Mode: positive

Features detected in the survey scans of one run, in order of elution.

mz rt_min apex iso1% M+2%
156.968 4.90 1.3e1 - -
509.127 4.91 4.3e1 - -
112.959 4.91 1.1e1 - -
100.507 4.91 1.1e1 - -
851.263 4.92 1.0e1 - -
794.221 4.93 7.1e0 - -
110.019 4.94 1.7e1 - -
182.973 4.94 1.4e1 - -
117.934 4.94 1.0e1 - -
186.958 4.96 4.2e1 - -
141.961 4.96 4.1e1 - -
236.936 4.96 5.1e0 - -
131.966 4.96 5.1e0 - -
113.023 4.96 4.1e0 - -
815.183 4.96 9.1e0 - -
991.286 4.97 9.1e0 - -
159.963 4.98 1.4e1 - -
114.972 4.98 1.2e1 - -
449.118 4.98 1.0e1 - -
624.277 5.00 3.4e1 - -
672.186 5.00 1.1e1 - -
171.990 5.01 1.8e1 - -
515.187 5.01 1.6e1 - -
565.154 5.02 3.7e1 - -
671.186 5.02 3.1e1 - -
546.110 5.02 1.8e1 - -
111.984 5.03 2.0e1 - -
126.961 5.03 4.1e0 - -
569.311 5.04 3.8e1 - -
625.253 5.04 1.4e1 - -
158.007 5.05 1.5e1 - -
112.961 5.05 1.4e1 - -
117.970 5.07 6.1e0 - -
112.516 5.08 3.0e0 - -
111.523 5.09 5.1e0 - -
339.083 5.10 6.1e0 - -
817.320 5.10 5.1e0 - -
169.981 5.11 1.7e1 - -
100.509 5.11 1.0e1 - -
115.965 5.12 1.8e1 - -
596.160 5.13 2.5e1 - -
102.015 5.13 7.1e0 - -
358.270 5.14 1.4e1 - -
803.224 5.15 2.0e1 - -
114.968 5.15 1.6e1 - -
139.993 5.15 7.5e0 - -
799.177 5.17 3.0e1 - -
112.014 5.17 2.5e1 - -
159.965 5.18 1.5e1 - -
130.012 5.18 1.1e1 - -
137.992 5.19 3.0e0 - -
186.959 5.21 4.2e1 - -
656.168 5.21 6.1e0 - -
128.950 5.23 4.3e1 - -
357.125 5.23 1.2e1 - -
550.246 5.23 3.7e1 - -
263.972 5.23 2.8e1 - -
786.204 5.23 1.6e1 - -
100.507 5.23 1.4e1 - -
401.155 5.23 1.3e1 - -
130.005 5.23 1.3e1 - -
186.956 5.25 4.3e1 14 -
105.035 5.25 2.0e1 - -
114.974 5.25 1.4e1 - -
893.200 5.25 1.1e1 - -
149.033 5.27 2.0e1 - -
114.969 5.28 9.9e0 - -
522.247 5.29 3.7e1 - -
1530.314 5.29 3.5e1 - -
633.077 5.29 3.4e1 - -
497.319 5.29 1.8e1 - -
541.099 5.29 1.6e1 - -
526.139 5.29 9.1e0 - -
426.032 5.29 8.1e0 - -
558.073 5.31 1.1e1 - -
465.504 5.33 7.1e0 - -
159.961 5.33 7.1e0 - -
171.991 5.34 1.3e1 - -
139.969 5.34 6.2e0 - -
815.210 5.35 4.1e1 - -
171.995 5.35 1.0e1 - -
102.015 5.35 9.1e0 - -
158.004 5.36 1.5e1 - -
143.964 5.36 7.1e0 - -
149.964 5.37 4.1e0 - -
520.233 5.39 3.1e1 - -
111.984 5.39 1.8e1 - -
115.963 5.39 1.7e1 - -
112.963 5.39 1.3e1 - -
159.968 5.39 1.1e1 - -
114.974 5.39 1.1e1 - -
100.509 5.40 1.2e1 - -
114.970 5.42 1.1e1 - -
158.002 5.43 1.5e1 - -
236.946 5.43 1.2e1 - -
130.009 5.43 1.1e1 - -
112.017 5.44 2.9e1 - -
117.937 5.45 8.1e0 - -
401.147 5.46 6.1e0 - -
111.982 5.48 2.0e1 - -
